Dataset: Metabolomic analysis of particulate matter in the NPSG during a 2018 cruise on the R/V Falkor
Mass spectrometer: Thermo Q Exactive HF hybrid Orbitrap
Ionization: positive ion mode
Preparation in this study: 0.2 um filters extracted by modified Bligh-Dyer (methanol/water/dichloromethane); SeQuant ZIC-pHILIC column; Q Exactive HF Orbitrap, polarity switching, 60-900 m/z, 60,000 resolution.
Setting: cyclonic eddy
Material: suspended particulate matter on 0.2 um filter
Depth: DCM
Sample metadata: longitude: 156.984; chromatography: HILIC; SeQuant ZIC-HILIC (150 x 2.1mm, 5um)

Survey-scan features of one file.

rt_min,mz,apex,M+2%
16.86,152.082,4.4e4,-
16.86,303.959,3.9e4,-
16.86,225.149,3.6e4,-
16.86,176.026,3.4e4,-
16.86,198.149,3.1e4,-
16.94,160.013,5.7e4,-
16.94,196.133,3.2e4,-
16.96,125.020,4.5e4,-
16.96,83.018,3.6e4,-
16.96,83.038,3.2e4,-
16.97,327.180,3.1e4,-
16.99,235.913,6.1e4,-
17.00,143.107,4.7e4,-
17.00,203.092,3.6e4,-
17.05,259.118,3.1e4,-
17.06,224.128,3.1e4,-
17.08,94.546,1.7e5,-
17.13,190.957,6.6e4,-
17.16,94.546,1.6e5,-
17.16,101.028,3.8e4,-
17.16,232.119,3.1e4,-
17.17,173.993,7.9e4,-
17.17,83.536,3.6e4,-
17.19,84.012,2.4e5,-
17.22,229.107,3.6e4,-
17.23,239.022,1.8e5,-
17.23,232.984,4.6e4,-
17.23,239.964,3.6e4,-
17.23,187.144,3.2e4,-
17.28,184.105,3.2e4,-
17.28,290.269,3.2e4,-
17.30,83.038,3.2e4,-
17.31,94.547,1.7e5,-
17.31,238.988,7.4e4,-
17.31,136.105,3.3e4,-
17.31,299.149,3.3e4,-
17.33,140.004,1.5e5,-
17.33,240.022,8.2e4,-
17.33,171.960,7.4e4,-
17.33,198.149,3.2e4,-
